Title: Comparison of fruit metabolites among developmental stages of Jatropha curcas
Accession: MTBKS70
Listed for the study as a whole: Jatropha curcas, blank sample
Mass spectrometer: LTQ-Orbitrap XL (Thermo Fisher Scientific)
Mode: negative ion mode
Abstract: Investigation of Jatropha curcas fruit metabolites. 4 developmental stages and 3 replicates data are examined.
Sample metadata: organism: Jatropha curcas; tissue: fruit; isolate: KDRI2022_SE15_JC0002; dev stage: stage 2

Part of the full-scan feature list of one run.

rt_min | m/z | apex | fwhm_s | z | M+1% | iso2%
14.29 | 953.430 | 1.4e5 | 10 | - | - | -
14.29 | 783.409 | 1.3e5 | 14 | 1 | 61 | -
14.32 | 169.011 | 8.4e5 | 8 | - | - | -
14.32 | 339.042 | 3.9e5 | 8 | - | - | -
14.32 | 347.021 | 3.5e5 | 11 | 1 | 15 | -
14.32 | 169.008 | 3.0e5 | 9 | - | - | -
14.32 | 169.019 | 2.9e5 | 11 | - | - | -
14.32 | 169.020 | 2.6e5 | 11 | - | - | -
14.32 | 124.017 | 2.5e5 | 11 | - | - | -
14.32 | 541.119 | 2.2e5 | 8 | - | - | -
14.32 | 339.026 | 2.1e5 | 11 | - | - | -
14.32 | 169.007 | 1.8e5 | 10 | - | - | -
14.32 | 391.947 | 1.7e5 | 9 | - | - | -
14.32 | 371.098 | 1.7e5 | 8 | - | - | -
14.32 | 237.001 | 1.5e5 | 14 | - | - | -
14.32 | 619.129 | 1.2e5 | 8 | - | - | -
14.35 | 169.010 | 3.8e5 | 9 | - | - | -
14.35 | 655.150 | 3.8e5 | 8 | 1 | 28 | -
14.35 | 169.006 | 2.2e5 | 13 | - | - | -
14.35 | 232.009 | 1.9e5 | 22 | - | - | -
14.35 | 637.140 | 1.7e5 | 11 | 1 | 24 | -
14.35 | 259.009 | 1.6e5 | 17 | - | - | -
14.35 | 266.981 | 1.4e5 | 14 | - | - | -
14.37 | 449.108 | 1.1e5 | 18 | - | - | -
14.40 | 897.159 | 4.6e5 | 9 | 1 | 37 | 14
14.40 | 411.033 | 2.8e5 | 13 | - | - | -
14.40 | 755.097 | 1.9e5 | 9 | - | - | -
14.40 | 411.037 | 1.3e5 | 11 | - | - | -
14.42 | 868.111 | 9.9e5 | 8 | 1 | 32 | 6
14.42 | 493.119 | 3.9e5 | 11 | 1 | 22 | -
14.42 | 1241.349 | 2.3e5 | 9 | 1 | 61 | 29
14.42 | 905.149 | 2.2e5 | 8 | - | - | -
14.42 | 893.128 | 2.0e5 | 9 | - | - | -
14.42 | 412.019 | 1.3e5 | 13 | - | - | -
14.42 | 743.096 | 1.2e5 | 9 | - | - | -
14.45 | 1229.103 | 1.9e5 | 9 | 1 | 51 | -
14.45 | 1025.418 | 1.3e5 | 13 | 1 | 53 | -
14.45 | 433.005 | 1.1e5 | 11 | - | - | -
14.45 | 411.008 | 1.1e5 | 11 | - | - | -
14.48 | 531.134 | 4.7e5 | 20 | 1 | 23 | -
14.48 | 411.052 | 1.2e5 | 9 | - | - | -
14.50 | 355.103 | 1.3e5 | 10 | - | - | -
14.53 | 287.088 | 2.0e5 | 8 | - | - | -
14.53 | 667.077 | 1.3e5 | 33 | 1 | 38 | -
14.56 | 229.071 | 4.8e5 | 10 | - | - | -
14.56 | 865.196 | 1.4e5 | 10 | 1 | 58 | -
14.56 | 421.170 | 1.0e5 | 9 | - | - | -
14.56 | 578.180 | 9.7e4 | 9 | - | - | -
14.59 | 264.967 | 6.9e5 | 175 | - | - | -
14.59 | 117.056 | 3.5e5 | 9 | - | - | -
14.59 | 523.085 | 1.4e5 | 7 | - | - | -
14.59 | 836.217 | 1.3e5 | 9 | - | - | -
14.59 | 197.045 | 1.2e5 | 10 | - | - | -
14.62 | 413.203 | 2.0e5 | 9 | - | - | -
14.62 | 323.134 | 1.7e5 | 15 | - | - | -
14.62 | 405.103 | 1.6e5 | 9 | - | - | -
14.62 | 546.240 | 1.3e5 | 7 | - | - | -
14.62 | 309.118 | 1.0e5 | 11 | - | - | -
14.65 | 345.082 | 3.8e5 | 9 | 1 | 17 | -
14.65 | 380.155 | 2.4e5 | 9 | 1 | 15 | -
14.65 | 164.071 | 2.2e5 | 11 | - | - | -
14.65 | 261.097 | 2.0e5 | 7 | - | - | -
14.65 | 305.087 | 1.4e5 | 11 | - | - | -
14.65 | 428.145 | 1.1e5 | 7 | - | - | -
14.65 | 445.193 | 1.0e5 | 7 | - | - | -
14.65 | 322.122 | 9.9e4 | 172 | - | - | -
14.68 | 162.953 | 8.8e5 | 52 | - | - | -
14.68 | 528.164 | 3.7e5 | 62 | - | - | -
14.68 | 499.144 | 3.1e5 | 14 | 1 | 22 | -
14.68 | 399.024 | 2.1e5 | 60 | - | - | -
14.68 | 173.045 | 1.7e5 | 29 | - | - | -
14.68 | 503.103 | 1.2e5 | 11 | - | - | -
14.68 | 386.075 | 1.1e5 | 32 | - | - | -
14.68 | 161.960 | 1.0e5 | 155 | - | - | -
14.71 | 440.927 | 5.1e5 | 61 | - | - | -
14.71 | 407.025 | 2.7e5 | 11 | 1 | 20 | -
14.71 | 187.061 | 1.0e5 | 12 | - | - | -
14.77 | 175.061 | 8.1e5 | 9 | - | - | -
14.77 | 291.108 | 5.0e5 | 9 | 1 | 14 | -
14.77 | 442.924 | 2.5e5 | 58 | 1 | 20 | -
14.77 | 497.056 | 1.3e5 | 32 | - | - | -
14.77 | 366.130 | 1.2e5 | 9 | - | - | -
14.77 | 524.169 | 1.1e5 | 9 | - | - | -
14.79 | 350.097 | 2.3e5 | 70 | - | - | -
14.79 | 316.151 | 1.1e5 | 9 | - | - | -
14.79 | 374.156 | 1.0e5 | 5 | - | - | -
14.82 | 279.108 | 1.7e5 | 7 | - | - | -
14.85 | 350.109 | 1.4e5 | 14 | - | - | -
14.85 | 519.154 | 1.2e5 | 11 | - | - | -
14.85 | 208.063 | 1.1e5 | 34 | - | - | -
14.85 | 877.330 | 1.1e5 | 65 | - | - | -
14.88 | 473.224 | 2.0e5 | 7 | - | - | -
14.91 | 724.165 | 1.6e5 | 23 | 1 | 39 | -
14.91 | 371.097 | 1.5e5 | 9 | - | - | -
14.91 | 382.100 | 1.3e5 | 7 | - | - | -
14.91 | 438.051 | 1.1e5 | 16 | - | - | -
14.94 | 357.045 | 2.6e5 | 23 | 1 | 18 | -
14.94 | 344.098 | 1.5e5 | 11 | - | - | -
14.94 | 411.033 | 1.2e5 | 18 | - | - | -
14.97 | 217.119 | 9.4e5 | 7 | 1 | 9 | -
14.97 | 365.014 | 7.2e5 | 16 | 1 | 15 | -
14.97 | 566.227 | 1.2e5 | 9 | - | - | -
14.97 | 824.080 | 1.2e5 | 14 | - | - | -
15.03 | 813.076 | 4.3e5 | 14 | 1 | 50 | 11
15.03 | 1180.197 | 1.3e5 | 12 | 1 | 42 | -
15.03 | 287.040 | 1.0e5 | 7 | - | - | -
15.06 | 225.088 | 1.3e5 | 9 | - | - | -
15.06 | 1320.651 | 1.0e5 | 157 | - | - | -
15.09 | 309.118 | 8.4e5 | 9 | 1 | 13 | -
15.09 | 438.072 | 7.9e5 | 9 | 1 | 15 | 60
15.09 | 254.079 | 4.5e5 | 9 | - | - | -
15.09 | 146.082 | 3.7e5 | 9 | - | - | -
15.09 | 281.098 | 3.0e5 | 9 | - | - | -
15.09 | 264.108 | 2.4e5 | 7 | - | - | -
15.09 | 398.166 | 2.3e5 | 9 | - | - | -
15.09 | 244.130 | 2.2e5 | 9 | - | - | -
15.09 | 1036.182 | 1.7e5 | 9 | 1 | 51 | -
15.09 | 256.077 | 1.5e5 | 7 | - | - | -
15.09 | 594.166 | 1.4e5 | 9 | - | - | -
15.12 | 301.056 | 3.1e5 | 9 | - | - | -
15.12 | 161.082 | 2.9e5 | 11 | - | - | -
15.12 | 221.962 | 2.8e5 | 172 | - | - | -
15.12 | 225.057 | 9.6e4 | 34 | - | - | -
15.15 | 401.108 | 5.2e5 | 9 | 1 | 26 | -
15.15 | 279.108 | 3.8e5 | 9 | - | - | -
15.18 | 819.077 | 3.1e5 | 99 | 1 | 29 | -
15.18 | 550.176 | 1.3e5 | 9 | - | - | -
15.18 | 344.182 | 1.0e5 | 7 | - | - | -
15.21 | 551.035 | 3.5e5 | 9 | 1 | 22 | 60
15.21 | 258.145 | 2.8e5 | 9 | - | - | -
15.24 | 680.175 | 7.6e5 | 9 | 1 | 29 | -
15.24 | 377.072 | 6.9e5 | 9 | 1 | 14 | -
15.24 | 367.043 | 4.4e5 | 9 | 1 | 15 | 27
15.24 | 394.062 | 2.4e5 | 9 | - | - | -
15.24 | 575.123 | 1.2e5 | 5 | - | - | -
15.27 | 843.182 | 1.8e5 | 11 | 1 | 33 | -
15.27 | 519.053 | 1.7e5 | 12 | - | - | -
15.27 | 592.159 | 1.6e5 | 9 | - | - | -
15.27 | 832.185 | 1.1e5 | 9 | 1 | 44 | -
15.27 | 315.071 | 9.6e4 | 12 | - | - | -
15.30 | 617.113 | 7.2e5 | 11 | 1 | 31 | -
15.30 | 645.129 | 2.5e5 | 11 | - | - | -
15.30 | 425.165 | 1.3e5 | 7 | - | - | -
15.33 | 438.930 | 3.9e5 | 61 | - | - | -
15.33 | 395.110 | 2.4e5 | 60 | - | - | -
15.33 | 727.192 | 1.3e5 | 14 | 1 | 36 | -
15.33 | 1180.434 | 1.1e5 | 9 | - | - | -
15.33 | 1135.655 | 1.1e5 | 21 | - | - | -
15.35 | 875.324 | 7.8e5 | 234 | - | - | -
15.35 | 659.393 | 6.0e5 | 235 | - | - | -
15.35 | 222.956 | 4.8e5 | 238 | - | - | -
15.35 | 373.113 | 2.8e5 | 7 | - | - | -
15.35 | 384.078 | 2.8e5 | 160 | 1 | 25 | -
15.35 | 833.067 | 2.1e5 | 62 | - | - | -
15.38 | 341.090 | 6.6e5 | 9 | 1 | 12 | -
15.38 | 527.066 | 1.7e5 | 21 | 1 | 25 | -
15.41 | 261.007 | 4.7e5 | 11 | - | - | -
15.41 | 377.108 | 4.4e5 | 9 | - | - | -
15.41 | 1166.181 | 1.5e5 | 99 | 1 | 61 | -
15.44 | 231.135 | 2.2e5 | 9 | - | - | -
15.44 | 613.045 | 9.9e4 | 12 | - | - | -
15.47 | 480.143 | 1.0e6 | 9 | 1 | 21 | -
15.47 | 201.124 | 3.3e5 | 9 | - | - | -
15.47 | 745.429 | 2.1e5 | 9 | 1 | 26 | -
15.47 | 613.176 | 2.0e5 | 9 | 1 | 17 | -
15.47 | 507.098 | 2.0e5 | 9 | - | - | -
15.47 | 353.001 | 1.4e5 | 11 | - | - | -
15.47 | 187.108 | 1.1e5 | 12 | - | - | -
15.50 | 311.098 | 3.7e5 | 9 | - | - | -
15.50 | 263.077 | 2.9e5 | 7 | - | - | -
15.50 | 961.361 | 2.6e5 | 9 | 1 | 36 | -
15.50 | 351.004 | 2.0e5 | 12 | - | - | -
15.53 | 478.128 | 7.3e5 | 11 | 1 | 24 | -
15.53 | 445.098 | 7.0e5 | 11 | 1 | 22 | -
15.53 | 325.056 | 5.1e5 | 9 | 1 | 16 | -
15.56 | 175.025 | 4.4e5 | 11 | - | - | -
15.56 | 348.988 | 2.0e5 | 12 | - | - | -
15.56 | 350.985 | 1.6e5 | 12 | - | - | -
15.56 | 259.045 | 1.5e5 | 9 | - | - | -
15.56 | 309.082 | 1.2e5 | 12 | - | - | -
15.56 | 1180.196 | 1.1e5 | 11 | 1 | 59 | -
15.59 | 295.045 | 9.7e5 | 11 | 1 | 12 | -
15.59 | 813.077 | 6.1e5 | 12 | 1 | 41 | 7
15.59 | 662.164 | 5.6e5 | 12 | 1 | 26 | -
15.59 | 349.032 | 4.0e5 | 12 | 1 | 18 | 31
15.59 | 376.051 | 3.1e5 | 11 | - | - | -
15.59 | 533.024 | 2.7e5 | 11 | 1 | 24 | 61
15.59 | 359.061 | 1.9e5 | 11 | - | - | -
15.59 | 743.202 | 1.9e5 | 11 | 1 | 36 | -
15.59 | 627.118 | 1.3e5 | 9 | - | - | -
15.62 | 168.006 | 1.4e5 | 12 | - | - | -
15.62 | 615.119 | 1.3e5 | 7 | - | - | -
15.65 | 832.185 | 1.4e5 | 9 | 1 | 34 | -
15.68 | 519.053 | 2.2e5 | 9 | 1 | 18 | -
15.71 | 161.082 | 1.3e5 | 9 | - | - | -
15.74 | 245.114 | 2.9e5 | 7 | - | - | -
15.74 | 1449.790 | 1.9e5 | 55 | - | - | -
15.74 | 582.189 | 1.2e5 | 9 | - | - | -
15.74 | 702.169 | 1.0e5 | 9 | - | - | -
15.77 | 373.172 | 1.7e5 | 7 | - | - | -
15.77 | 296.040 | 1.3e5 | 7 | - | - | -
15.80 | 259.129 | 5.5e5 | 9 | - | - | -
15.80 | 654.175 | 5.1e5 | 11 | 1 | 36 | -
15.80 | 266.964 | 4.2e5 | 170 | 1 | 13 | -
15.80 | 215.032 | 2.8e5 | 12 | - | - | -
15.80 | 341.043 | 2.0e5 | 9 | - | - | -
15.80 | 189.076 | 1.7e5 | 11 | - | - | -
15.80 | 401.022 | 1.7e5 | 88 | - | - | -
15.80 | 527.032 | 1.5e5 | 9 | - | - | -
15.83 | 305.066 | 2.7e5 | 11 | - | - | -
15.83 | 525.035 | 2.6e5 | 9 | - | - | -
15.83 | 591.097 | 2.2e5 | 9 | - | - | -
15.83 | 125.024 | 1.5e5 | 34 | - | - | -
15.86 | 133.014 | 7.2e5 | 11 | - | - | -
15.86 | 634.133 | 2.3e5 | 11 | 1 | 25 | -
15.89 | 325.056 | 2.7e5 | 9 | - | - | -
15.89 | 451.123 | 1.2e5 | 9 | - | - | -
15.92 | 568.070 | 9.7e5 | 170 | 1 | 25 | -
15.92 | 219.965 | 4.2e5 | 130 | - | - | -
15.92 | 1178.427 | 4.1e5 | 170 | - | - | -
15.92 | 1448.787 | 1.8e5 | 157 | - | - | -
15.92 | 1319.647 | 1.2e5 | 97 | - | - | -
15.95 | 143.035 | 5.3e5 | 98 | - | - | -
15.95 | 344.182 | 3.1e5 | 9 | - | - | -
15.95 | 631.129 | 1.9e5 | 9 | 1 | 22 | -
15.95 | 949.186 | 1.8e5 | 9 | 1 | 50 | -
15.95 | 571.071 | 1.7e5 | 107 | - | - | -
15.98 | 315.071 | 5.6e5 | 11 | 1 | 12 | -
16.01 | 527.066 | 3.1e5 | 12 | - | - | -
16.01 | 187.061 | 1.4e5 | 14 | - | - | -
16.01 | 679.077 | 1.2e5 | 11 | - | - | -
16.01 | 865.295 | 1.2e5 | 162 | - | - | -
16.01 | 572.064 | 1.1e5 | 90 | - | - | -
16.01 | 510.154 | 1.1e5 | 90 | - | - | -
16.01 | 473.129 | 9.8e4 | 7 | - | - | -
16.04 | 143.035 | 6.2e5 | 12 | - | - | -
16.04 | 1145.684 | 5.1e5 | 234 | 1 | 74 | -
16.04 | 660.396 | 2.3e5 | 171 | - | - | -
16.04 | 781.051 | 2.0e5 | 115 | 1 | 45 | -
16.04 | 1049.287 | 1.3e5 | 86 | - | - | -
16.04 | 112.985 | 1.1e5 | 42 | - | - | -
16.07 | 508.178 | 4.1e5 | 12 | 1 | 22 | -
16.07 | 413.165 | 2.0e5 | 11 | - | - | -
16.10 | 645.129 | 7.3e5 | 9 | 1 | 34 | -
16.10 | 101.024 | 5.8e5 | 89 | 1 | 4 | -
16.10 | 847.082 | 2.1e5 | 11 | 1 | 24 | -
16.13 | 325.056 | 4.0e5 | 9 | - | - | -
16.13 | 304.112 | 2.2e5 | 103 | - | - | -
16.13 | 346.161 | 1.7e5 | 11 | - | - | -
16.15 | 162.953 | 9.4e5 | 186 | - | - | -
16.18 | 349.105 | 9.3e5 | 227 | - | - | -
16.18 | 570.067 | 6.4e5 | 170 | - | - | -
16.18 | 351.129 | 5.0e5 | 9 | 1 | 16 | -
16.18 | 876.327 | 3.1e5 | 171 | - | - | -
16.18 | 962.496 | 1.7e5 | 51 | - | - | -
16.18 | 416.089 | 1.1e5 | 9 | - | - | -
16.18 | 279.084 | 1.1e5 | 9 | - | - | -
16.21 | 697.210 | 9.3e5 | 170 | 1 | 40 | 9
16.21 | 305.066 | 2.6e5 | 9 | - | - | -
16.21 | 443.250 | 1.6e5 | 7 | - | - | -
16.21 | 147.030 | 1.0e5 | 116 | - | - | -
16.24 | 299.076 | 3.9e5 | 9 | 1 | 14 | -
16.27 | 335.004 | 8.6e5 | 16 | 1 | 18 | -
16.30 | 307.009 | 2.9e5 | 12 | - | - | -
16.30 | 229.155 | 9.6e4 | 9 | - | - | -
16.33 | 739.186 | 3.7e5 | 9 | 1 | 38 | -
16.33 | 843.181 | 2.6e5 | 14 | 1 | 50 | -
16.33 | 819.092 | 1.4e5 | 15 | 1 | 47 | -
16.33 | 445.193 | 1.1e5 | 7 | - | - | -
16.33 | 589.118 | 1.1e5 | 8 | - | - | -
16.36 | 811.072 | 1.2e5 | 7 | - | - | -
16.39 | 519.053 | 8.8e5 | 14 | 1 | 21 | 31
16.39 | 703.046 | 5.0e5 | 12 | 1 | 33 | 50
16.39 | 371.098 | 1.3e5 | 12 | - | - | -
16.39 | 472.158 | 1.1e5 | 8 | - | - | -
16.39 | 617.098 | 1.0e5 | 12 | - | - | -
16.39 | 663.132 | 1.0e5 | 10 | - | - | -
16.39 | 1097.473 | 9.9e4 | 12 | - | - | -
16.41 | 546.072 | 4.3e5 | 14 | 1 | 19 | -
16.41 | 573.072 | 1.4e5 | 12 | 1 | 31 | -
16.41 | 483.059 | 9.8e4 | 12 | - | - | -
16.44 | 251.103 | 1.9e5 | 8 | - | - | -
16.50 | 625.233 | 1.7e5 | 7 | 1 | 41 | -
16.50 | 597.145 | 1.4e5 | 9 | - | - | -
16.50 | 570.276 | 1.1e5 | 7 | - | - | -
16.53 | 302.171 | 3.2e5 | 7 | - | - | -
16.53 | 208.054 | 2.1e5 | 45 | - | - | -
16.53 | 544.297 | 2.0e5 | 5 | - | - | -
16.53 | 278.114 | 1.3e5 | 7 | - | - | -
16.53 | 497.129 | 1.3e5 | 7 | - | - | -
16.53 | 189.040 | 1.1e5 | 21 | - | - | -
16.56 | 299.077 | 2.0e5 | 9 | - | - | -
16.59 | 1321.646 | 1.2e5 | 42 | - | - | -
16.59 | 631.056 | 1.1e5 | 9 | - | - | -
16.59 | 374.156 | 9.7e4 | 7 | - | - | -
16.62 | 555.154 | 3.0e5 | 9 | 1 | 30 | -
16.62 | 1147.690 | 1.5e5 | 98 | - | - | -
16.62 | 164.950 | 1.5e5 | 237 | - | - | -
16.62 | 252.051 | 1.3e5 | 11 | - | - | -
16.62 | 428.011 | 1.2e5 | 7 | - | - | -
16.62 | 732.062 | 1.2e5 | 14 | 2 | 62 | -
16.62 | 557.207 | 1.2e5 | 11 | - | - | -
16.62 | 386.108 | 1.1e5 | 7 | - | - | -
16.62 | 426.014 | 1.1e5 | 11 | - | - | -
16.62 | 803.092 | 1.0e5 | 9 | - | - | -
16.65 | 647.124 | 7.4e5 | 9 | 1 | 27 | -
16.65 | 679.077 | 1.9e5 | 11 | 1 | 29 | -
16.65 | 784.148 | 1.4e5 | 12 | 1 | 23 | -
16.65 | 411.126 | 1.3e5 | 7 | - | - | -
16.68 | 413.165 | 7.0e5 | 9 | 1 | 16 | -
16.68 | 983.062 | 4.4e5 | 12 | 1 | 42 | -
16.68 | 957.083 | 1.6e5 | 21 | 1 | 39 | 24
16.71 | 191.056 | 7.7e5 | 14 | 1 | 6 | -
16.71 | 179.035 | 4.3e5 | 9 | - | - | -
16.71 | 310.093 | 1.9e5 | 9 | - | - | -
16.71 | 355.030 | 1.0e5 | 7 | - | - | -
16.71 | 382.140 | 9.6e4 | 7 | - | - | -
16.74 | 899.223 | 1.9e5 | 9 | - | - | -
16.77 | 219.965 | 3.8e5 | 99 | - | - | -
16.77 | 445.229 | 2.3e5 | 9 | - | - | -
16.77 | 538.185 | 2.1e5 | 9 | 1 | 22 | -
16.77 | 740.843 | 1.5e5 | 9 | - | - | -
16.77 | 221.093 | 1.1e5 | 7 | - | - | -
16.77 | 409.045 | 9.9e4 | 7 | - | - | -
16.80 | 287.026 | 2.5e5 | 11 | - | - | -
16.80 | 1025.072 | 2.3e5 | 11 | 1 | 44 | -
16.80 | 350.048 | 1.2e5 | 9 | - | - | -
16.80 | 1178.145 | 1.0e5 | 12 | 1 | 46 | -
16.83 | 393.141 | 3.5e5 | 9 | 1 | 14 | -
16.83 | 227.056 | 1.1e5 | 7 | - | - | -
16.83 | 228.087 | 9.7e4 | 7 | - | - | -
16.86 | 399.028 | 3.1e5 | 27 | 2 | 42 | -
16.86 | 639.118 | 2.5e5 | 12 | 1 | 33 | -
16.86 | 272.077 | 2.4e5 | 11 | - | - | -
16.86 | 241.035 | 1.1e5 | 7 | - | - | -
16.88 | 145.050 | 3.7e5 | 9 | - | - | -
16.88 | 831.087 | 3.1e5 | 14 | 1 | 49 | -
16.88 | 442.091 | 2.9e5 | 9 | - | - | -
16.88 | 759.197 | 1.5e5 | 9 | 1 | 42 | -
16.91 | 566.024 | 1.0e5 | 19 | 2 | 53 | -
16.94 | 627.155 | 7.1e5 | 9 | 1 | 30 | 8
16.94 | 737.082 | 2.4e5 | 14 | 2 | 74 | -
16.94 | 519.053 | 1.2e5 | 11 | - | - | -
16.94 | 965.088 | 1.2e5 | 12 | 1 | 46 | -
16.94 | 529.168 | 1.0e5 | 86 | - | - | -
16.97 | 815.056 | 2.9e5 | 35 | 1 | 40 | -
16.97 | 208.063 | 1.1e5 | 151 | - | - | -
17.00 | 113.024 | 6.8e5 | 248 | - | - | -
17.00 | 323.134 | 4.8e5 | 9 | 1 | 12 | -
17.00 | 243.051 | 2.2e5 | 9 | - | - | -
17.00 | 414.139 | 1.1e5 | 11 | - | - | -
17.03 | 861.062 | 2.3e5 | 26 | 1 | 34 | -
17.03 | 489.197 | 1.5e5 | 9 | - | - | -
17.09 | 1011.254 | 9.1e5 | 10 | 1 | 52 | 16
17.09 | 671.092 | 7.1e5 | 8 | 1 | 28 | 60
17.09 | 1049.274 | 6.2e5 | 7 | 1 | 55 | 21
17.09 | 650.207 | 5.6e5 | 7 | 1 | 34 | -
17.09 | 287.056 | 3.5e5 | 8 | - | - | -
17.09 | 903.254 | 3.4e5 | 7 | - | - | -
17.09 | 514.119 | 2.7e5 | 8 | 1 | 24 | -
17.09 | 817.113 | 2.4e5 | 14 | 1 | 37 | 55
17.09 | 125.024 | 1.9e5 | 17 | - | - | -
17.09 | 137.024 | 1.7e5 | 10 | - | - | -
17.09 | 796.229 | 1.6e5 | 8 | - | - | -
17.09 | 660.140 | 1.1e5 | 12 | - | - | -
17.09 | 378.140 | 1.1e5 | 8 | - | - | -
17.12 | 633.121 | 7.4e5 | 12 | 1 | 29 | 31
17.12 | 244.082 | 4.9e5 | 8 | - | - | -
17.12 | 946.253 | 4.5e5 | 14 | 1 | 54 | 18
17.12 | 1195.297 | 3.2e5 | 10 | 1 | 56 | -
17.12 | 847.286 | 1.7e5 | 7 | - | - | -
17.12 | 341.087 | 1.1e5 | 12 | - | - | -
17.12 | 639.054 | 1.1e5 | 12 | 2 | 68 | -
17.14 | 373.113 | 1.7e5 | 8 | - | - | -
17.14 | 744.264 | 9.8e4 | 7 | - | - | -
17.17 | 279.098 | 2.7e5 | 8 | - | - | -
17.17 | 633.071 | 1.1e5 | 8 | - | - | -
17.20 | 949.187 | 4.8e5 | 10 | 1 | 41 | -
17.20 | 329.087 | 1.7e5 | 8 | - | - | -
17.20 | 203.082 | 1.5e5 | 7 | - | - | -
17.20 | 283.082 | 1.4e5 | 25 | - | - | -
17.23 | 229.155 | 3.0e5 | 8 | - | - | -
17.23 | 299.077 | 2.1e5 | 7 | - | - | -
17.23 | 837.098 | 2.0e5 | 10 | - | - | -
17.23 | 474.245 | 1.4e5 | 12 | - | - | -
17.23 | 293.114 | 1.3e5 | 7 | - | - | -
17.23 | 405.176 | 1.2e5 | 8 | - | - | -
17.26 | 343.030 | 5.7e5 | 8 | 1 | 18 | -
17.26 | 611.160 | 4.0e5 | 10 | 1 | 30 | -
17.26 | 1081.229 | 2.8e5 | 8 | 1 | 54 | -
17.26 | 443.191 | 1.7e5 | 8 | - | - | -
17.28 | 643.187 | 2.5e5 | 12 | 1 | 35 | -
17.28 | 271.045 | 2.1e5 | 8 | - | - | -
17.28 | 313.056 | 1.6e5 | 10 | - | - | -
17.28 | 323.134 | 1.0e5 | 10 | - | - | -
17.31 | 703.046 | 9.8e5 | 10 | 1 | 29 | 63
17.31 | 546.072 | 5.2e5 | 10 | 1 | 20 | -
17.31 | 573.072 | 2.4e5 | 10 | 1 | 18 | -
17.31 | 581.045 | 1.7e5 | 8 | - | - | -
17.31 | 529.082 | 1.6e5 | 8 | - | - | -
